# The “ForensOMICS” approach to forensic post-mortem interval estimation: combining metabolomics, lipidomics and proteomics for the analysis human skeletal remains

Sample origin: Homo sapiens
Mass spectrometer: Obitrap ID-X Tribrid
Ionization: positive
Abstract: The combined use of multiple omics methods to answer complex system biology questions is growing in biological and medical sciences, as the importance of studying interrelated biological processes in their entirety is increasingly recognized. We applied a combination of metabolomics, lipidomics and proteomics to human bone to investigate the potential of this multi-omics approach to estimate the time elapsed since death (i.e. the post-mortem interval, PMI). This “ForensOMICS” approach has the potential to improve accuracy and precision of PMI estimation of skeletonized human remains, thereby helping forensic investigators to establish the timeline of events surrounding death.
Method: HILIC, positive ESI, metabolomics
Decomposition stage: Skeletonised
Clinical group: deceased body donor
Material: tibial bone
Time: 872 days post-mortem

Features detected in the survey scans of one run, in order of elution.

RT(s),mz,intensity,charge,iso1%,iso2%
132,363.2190,4.7e5,-,-,-
132,139.1112,4.6e5,-,-,-
132,159.1163,3.4e5,-,-,-
132,307.1895,3.3e5,-,-,-
132,151.1112,3.2e5,-,-,-
132,323.1826,3.1e5,-,-,-
132,156.1014,3.0e5,-,-,-
132,135.1163,3.0e5,-,-,-
132,867.5991,3.0e5,-,-,-
132,316.2109,2.6e5,-,-,-
132,190.1431,2.5e5,-,-,-
132,209.1372,2.4e5,-,-,-
132,137.0956,2.3e5,-,-,-
132,372.2375,2.3e5,-,-,-
132,360.2846,2.2e5,-,-,-
132,369.2035,1.9e5,-,-,-
132,544.7146,1.8e5,-,-,-
132,339.2271,1.8e5,-,-,-
132,263.1634,1.8e5,-,-,-
132,153.0904,1.6e5,-,-,-
132,407.2039,1.5e5,-,-,-
132,500.3567,1.5e5,-,-,-
133,570.4507,4.3e5,-,-,-
133,373.2580,4.2e5,-,-,-
133,396.2353,3.3e5,-,-,-
133,180.1014,2.2e5,-,-,-
133,253.1424,1.0e5,-,-,-
133,592.0745,9.9e4,-,-,-
133,395.2403,4.3e5,-,-,-
133,637.7811,2.5e5,-,-,-
133,714.3984,1.5e5,-,-,-
133,253.1790,1.5e5,-,-,-
133,168.1377,8.6e4,-,-,-
134,298.3459,4.9e5,-,-,-
134,329.2462,1.4e5,-,-,-
134,196.1327,1.2e5,-,-,-
134,281.1740,8.0e4,-,-,-
135,235.1684,3.7e5,-,-,-
135,392.3157,3.6e5,-,-,-
135,379.2952,2.4e5,-,-,-
135,390.2847,2.4e5,-,-,-
135,424.2669,2.4e5,-,-,-
135,688.4827,1.7e5,2,83,-
135,284.1957,1.6e5,-,-,-
135,384.2741,1.4e5,-,-,-
135,287.1594,1.1e5,-,-,-
135,417.2244,1.0e5,-,-,-
135,816.6388,9.8e4,-,-,-
135,357.2462,8.2e4,-,-,-
135,288.1587,7.9e4,-,-,-
135,278.1741,3.4e5,-,-,-
135,256.1535,1.1e5,-,-,-
136,367.2685,1.1e5,-,-,-
136,542.4190,1.0e5,-,-,-
136,380.2410,9.8e4,-,-,-
136,544.4346,3.4e5,-,-,-
136,320.2572,1.2e5,-,-,-
137,388.2690,4.4e5,-,-,-
137,613.7618,2.5e5,-,-,-
137,589.4639,2.0e5,-,-,-
137,304.2107,1.6e5,-,-,-
137,217.1942,1.5e5,-,-,-
137,590.4754,1.5e5,-,-,-
137,424.3781,1.4e5,-,-,-
137,494.8109,1.2e5,-,-,-
137,149.0228,9.4e4,-,-,-
137,242.1743,9.1e4,-,-,-
137,435.3215,2.0e5,-,-,-
137,969.6687,2.0e5,-,-,-
137,733.0096,1.3e5,-,-,-
138,534.0508,2.3e5,3,52,-
138,505.8898,1.8e5,-,-,-
138,329.0041,1.7e5,-,-,-
138,394.2580,9.0e4,-,-,-
138,328.2192,8.0e4,-,-,-
138,187.1257,7.6e4,-,-,-
139,228.1586,3.8e5,-,-,-
139,210.1481,2.1e5,-,-,-
139,269.2102,2.0e5,-,-,-
139,412.3414,1.8e5,-,-,-
139,643.4039,1.4e5,-,-,-
139,210.1115,1.3e5,-,-,-
139,788.6070,1.0e5,-,-,-
139,412.3779,5.5e5,-,-,-
139,911.1248,4.9e5,-,-,-
139,163.1112,4.7e5,-,-,-
139,266.1741,4.5e5,1,26,-
139,777.5410,4.0e5,-,-,-
139,412.3051,3.6e5,-,-,-
139,638.4691,3.5e5,-,-,-
139,292.2261,3.4e5,-,-,-
139,955.1510,3.4e5,-,-,-
139,557.9130,3.1e5,-,-,-
139,410.3622,2.9e5,-,-,-
139,574.4805,2.7e5,-,-,-
139,754.5200,2.6e5,2,45,-
139,594.4432,2.6e5,-,-,-
139,395.3041,2.3e5,-,-,-
139,376.3205,2.3e5,-,-,-
139,575.4844,2.2e5,-,-,-
139,911.6255,2.2e5,-,-,-
139,282.1093,2.1e5,-,-,-
139,153.1268,2.0e5,-,-,-
139,203.1094,1.9e5,-,-,-
139,258.2782,1.7e5,-,-,-
139,545.4380,1.7e5,-,-,-
139,419.2399,1.7e5,-,-,-
139,270.1692,1.7e5,-,-,-
139,378.2999,1.6e5,-,-,-
139,251.1634,1.4e5,-,-,-
139,346.2004,1.4e5,-,-,-
139,389.2723,1.2e5,-,-,-
139,358.2218,1.2e5,-,-,-
139,339.1776,1.1e5,-,-,-
139,147.1163,1.1e5,-,-,-
139,306.2418,9.4e4,-,-,-
139,832.6333,9.3e4,-,-,-
139,380.2792,9.3e4,-,-,-
139,121.1007,7.9e4,-,-,-
140,146.1170,1.9e5,-,-,-
140,273.1840,9.0e4,-,-,-
140,384.2951,8.6e4,-,-,-
141,643.1129,1.6e5,-,-,-
141,220.2053,1.5e5,-,-,-
141,366.2829,1.4e5,-,-,-
141,709.4437,9.3e4,-,-,-
141,546.4499,9.2e4,-,-,-
141,292.1898,5.7e4,-,-,-
142,358.2580,2.3e5,-,-,-
142,483.3752,1.7e5,-,-,-
142,279.1582,7.4e4,-,-,-
143,434.3254,5.5e5,1,40,-
143,257.1739,4.1e5,-,-,-
143,145.0966,3.4e5,-,-,-
143,236.1637,3.4e5,-,-,-
143,428.3360,2.8e5,-,-,-
143,350.2682,2.1e5,-,-,-
143,227.1382,2.0e5,-,-,-
143,646.4670,2.0e5,-,-,-
143,491.3727,1.6e5,-,-,-
143,687.4301,1.6e5,-,-,-
143,494.8105,1.5e5,-,-,-
143,364.2839,1.5e5,-,-,-
143,258.1773,1.4e5,-,-,-
143,288.1950,1.4e5,-,-,-
143,267.1195,1.3e5,-,-,-
143,334.2367,1.2e5,-,-,-
143,419.3151,1.2e5,-,-,-
143,327.2002,1.2e5,-,-,-
143,663.4509,1.2e5,-,-,-
143,696.4351,1.1e5,-,-,-
143,409.3053,1.1e5,-,-,-
143,264.1585,1.0e5,-,-,-
143,800.5572,1.0e5,-,-,-
143,118.0858,1.0e5,-,-,-
143,196.0961,9.9e4,-,-,-
143,161.1319,9.4e4,-,-,-
143,278.2106,9.3e4,-,-,-
143,131.1619,9.1e4,-,-,-
143,378.2635,8.0e4,-,-,-
143,280.2340,7.7e4,-,-,-
143,182.1169,7.5e4,-,-,-
143,356.2788,7.0e4,-,-,-
143,368.3155,5.3e5,1,25,-
143,997.6724,4.5e5,2,89,-
143,348.2890,3.6e5,-,-,-
143,340.2839,1.2e5,-,-,-
143,753.4695,1.0e5,-,-,-
143,620.4501,9.6e4,-,-,-
143,382.2947,5.8e4,-,-,-
144,273.1436,2.5e5,-,-,-
144,368.2427,2.4e5,-,-,-
144,200.2367,1.9e5,-,-,-
144,304.1896,1.6e5,-,-,-
144,200.1274,1.3e5,-,-,-
144,508.3244,1.3e5,3,73,-
144,466.3131,9.2e4,-,-,-
144,364.2109,8.7e4,-,-,-
144,314.2678,7.8e4,-,-,-
144,443.3403,7.8e4,-,-,-
144,230.2471,3.5e5,-,-,-
144,430.2976,3.3e5,-,-,-
144,214.2523,2.9e5,-,-,-
144,725.8330,1.5e5,-,-,-
144,174.1119,1.0e5,-,-,-
144,432.3309,1.0e5,-,-,-
144,300.2009,9.9e4,-,-,-
144,672.4639,8.9e4,-,-,-
144,396.3096,7.2e4,-,-,-
145,274.2004,2.2e5,-,-,-
145,342.2632,2.0e5,-,-,-
145,354.2996,1.5e5,-,-,-
145,264.1950,8.6e4,-,-,-
145,366.2634,6.9e4,-,-,-
145,739.1711,4.7e5,3,100,-
145,206.1897,1.5e5,-,-,-
145,328.2472,1.4e5,-,-,-
145,407.2899,1.2e5,-,-,-
145,360.2737,1.1e5,-,-,-
145,355.2220,1.0e5,-,-,-
145,399.2930,1.0e5,-,-,-
145,360.2889,1.0e5,-,-,-
145,533.3389,8.2e4,-,-,-
145,580.4279,8.0e4,-,-,-
145,320.2937,7.9e4,-,-,-
145,861.6672,7.8e4,-,-,-
145,597.4117,7.7e4,-,-,-
145,390.2258,6.2e4,-,-,-
145,594.9455,5.7e4,-,-,-
146,715.4869,4.0e5,-,-,-
146,408.3101,2.1e5,-,-,-
146,428.2819,2.0e5,-,-,-
146,256.1899,1.8e5,-,-,-
146,559.1378,1.8e5,-,-,-
146,480.3309,1.5e5,-,-,-
146,599.3774,1.2e5,-,-,-
146,483.8770,1.1e5,-,-,-
146,398.3259,1.1e5,-,-,-
146,511.3251,9.0e4,-,-,-
146,281.1738,8.8e4,-,-,-
146,326.2221,8.1e4,-,-,-
146,405.2488,7.6e4,-,-,-
147,570.1442,1.6e5,-,-,-
147,567.0254,6.2e4,3,109,-
147,172.0962,1.1e5,-,-,-
148,715.1519,4.5e5,1,43,-
148,715.8208,4.0e5,-,-,-
148,616.4562,2.9e5,-,-,-
148,753.8461,2.8e5,3,111,-
148,581.1505,2.3e5,-,-,-
148,768.5219,1.7e5,3,133,-
148,337.2476,1.7e5,-,-,-
148,592.1576,1.6e5,-,-,-
148,569.8932,1.3e5,2,107,-
148,577.3647,1.2e5,-,-,-
148,524.7071,1.2e5,-,-,-
148,260.1637,1.1e5,-,-,-
148,775.4826,1.0e5,-,-,-
148,192.1375,6.8e4,-,-,-
148,239.1633,5.3e5,-,-,-
148,220.1325,5.2e5,1,17,-
148,398.2894,4.8e5,-,-,-
148,729.8272,2.5e5,3,110,-
148,124.1117,2.0e5,-,-,-
148,783.5325,1.8e5,-,-,-
148,125.0957,1.6e5,-,-,-
148,580.8999,1.4e5,2,101,-
148,229.1539,1.1e5,-,-,-
148,783.8657,1.1e5,-,-,-
148,744.5805,9.3e4,-,-,-
148,660.9843,8.6e4,-,-,-
148,616.9578,7.3e4,-,-,-
148,423.2737,7.2e4,-,-,-
149,791.5568,4.5e5,-,-,-
149,549.9159,3.2e5,-,-,-
149,402.2666,3.1e5,-,-,-
149,275.1381,2.1e5,-,-,-
149,744.5028,1.6e5,3,111,-
149,135.0800,1.6e5,-,-,-
149,591.9063,1.4e5,-,-,-
149,340.1958,1.3e5,-,-,-
149,603.1641,1.2e5,-,-,-
149,334.2729,1.1e5,-,-,-
149,518.4189,1.1e5,-,-,-
149,778.5439,1.0e5,-,-,-
149,537.6744,1.0e5,-,-,-
149,771.0486,9.1e4,-,-,-
149,562.8855,8.8e4,-,-,-
149,665.9186,8.5e4,-,-,-
149,705.0099,8.1e4,-,-,-
149,888.6091,7.8e4,-,-,-
149,286.2004,7.6e4,-,-,-
149,798.5434,7.4e4,-,-,-
149,123.1164,5.8e4,-,-,-
149,251.1844,5.4e4,-,-,-
149,310.1999,4.5e4,-,-,-
150,258.1691,4.7e5,1,13,-
150,188.1275,4.3e5,-,-,-
150,153.0905,3.4e5,-,-,-
150,152.1065,3.4e5,-,-,-
150,505.3884,2.6e5,-,-,-
150,273.1687,2.3e5,-,-,-
150,579.9261,2.3e5,-,-,-
150,374.2532,2.0e5,-,-,-
150,574.1426,2.0e5,-,-,-
150,797.8715,1.9e5,-,-,-
150,572.4304,1.6e5,-,-,-
150,283.1741,1.5e5,-,-,-
150,248.1250,1.4e5,-,-,-
150,730.8310,1.3e5,-,-,-
150,107.0851,1.3e5,-,-,-
150,524.3725,1.2e5,-,-,-
150,151.0960,1.1e5,-,-,-
150,536.4018,1.1e5,-,-,-
150,469.3601,1.1e5,-,-,-
150,452.3207,9.8e4,-,-,-
150,478.9736,9.4e4,-,-,-
150,596.3762,8.6e4,-,-,-
150,394.2576,8.4e4,-,-,-
150,759.1783,7.4e4,3,180,-
150,364.1860,7.3e4,-,-,-
151,554.3915,6.1e4,-,-,-
152,244.1323,2.5e5,-,-,-
152,199.1798,1.6e5,-,-,-
152,491.8746,7.1e4,-,-,-
152,346.2755,5.9e4,-,-,-
152,342.2630,5.9e4,-,-,-
152,295.1507,5.2e5,-,-,-
152,571.9287,4.6e5,-,-,-
152,282.1668,4.3e5,-,-,-
152,660.4822,2.8e5,-,-,-
152,252.1200,2.7e5,-,-,-
152,535.9002,1.8e5,-,-,-
152,622.1019,1.6e5,-,-,-
152,513.8873,1.6e5,-,-,-
152,552.3500,1.2e5,3,90,-
152,320.2421,1.2e5,-,-,-
152,638.9709,1.1e5,-,-,-
152,354.2627,1.1e5,-,-,-
152,508.4557,1.0e5,-,-,-
152,315.2269,1.0e5,-,-,-
152,731.9571,9.7e4,-,-,-
152,555.3515,8.3e4,-,-,-
152,793.0618,8.2e4,-,-,-
152,419.3148,8.2e4,-,-,-
152,437.2500,7.8e4,-,-,-
152,522.9994,7.7e4,-,-,-
152,621.8927,7.5e4,-,-,-
152,477.3090,5.2e4,-,-,-
153,527.9028,2.8e5,2,45,-
153,755.5289,2.6e5,-,-,-
153,399.2169,1.4e5,-,-,-
153,482.4038,1.0e5,-,-,-
153,290.2102,9.0e4,-,-,-
153,880.6114,8.2e4,-,-,-
153,552.4820,6.2e4,-,-,-
153,506.3911,5.6e4,-,-,-
153,213.1114,5.4e4,-,-,-
153,391.2099,2.6e5,-,-,-
153,360.2161,1.2e5,-,-,-
153,195.1010,1.1e5,-,-,-
153,500.2971,9.8e4,-,-,-
153,438.3780,9.0e4,-,-,-
153,310.2367,8.2e4,-,-,-
153,643.9063,6.9e4,-,-,-
154,207.1043,2.9e5,-,-,-
154,814.0722,2.8e5,-,-,-
154,224.1638,1.3e5,-,-,-
154,196.1690,1.1e5,-,-,-
154,435.2871,1.1e5,-,-,-
154,417.2242,1.1e5,-,-,-
154,228.1223,1.0e5,-,-,-
154,229.0862,8.7e4,-,-,-
154,570.4549,8.5e4,-,-,-
154,311.1455,7.4e4,-,-,-
155,371.2407,2.7e5,-,-,-
155,860.6637,1.7e5,1,41,-
155,948.7167,1.7e5,-,-,-
155,712.5061,1.5e5,-,-,-
155,370.2286,1.5e5,-,-,-
155,401.3004,1.3e5,-,-,-
155,920.6851,1.2e5,-,-,-
155,901.6224,9.5e4,-,-,-
155,822.5709,9.0e4,-,-,-
155,788.6074,8.4e4,-,-,-
155,727.0236,8.0e4,-,-,-
155,332.3303,7.9e4,-,-,-
155,744.5806,6.9e4,-,-,-
155,371.2900,4.3e5,-,-,-
155,249.1841,3.6e5,-,-,-
155,792.0595,3.4e5,-,-,-
155,260.1848,3.3e5,-,-,-
155,316.2109,3.0e5,-,-,-
155,344.2421,2.7e5,-,-,-
155,904.6902,1.9e5,1,54,-
155,304.2989,1.9e5,-,-,-
155,816.6381,1.8e5,-,-,-
155,269.2103,1.5e5,-,-,-
155,876.6588,1.1e5,1,71,-
155,251.1997,7.7e4,-,-,-
156,346.2581,5.0e5,-,-,-
156,272.1848,4.8e5,-,-,-
156,285.2051,3.7e5,-,-,-
156,337.2364,3.4e5,-,-,-
156,294.2418,3.2e5,-,-,-
156,267.1946,3.0e5,-,-,-
156,361.2217,2.0e5,-,-,-
156,284.1848,1.8e5,-,-,-
156,298.2003,1.8e5,-,-,-
156,345.2416,1.7e5,-,-,-
156,337.2112,1.6e5,-,-,-
156,314.1953,1.6e5,-,-,-
156,356.2060,1.6e5,-,-,-
156,212.1638,1.5e5,-,-,-
156,151.1113,9.0e4,-,-,-
156,361.2368,5.0e5,-,-,-
156,339.2271,3.0e5,-,-,-
156,221.1529,2.9e5,-,-,-
156,146.9798,2.7e5,-,-,-
156,342.2268,2.7e5,-,-,-
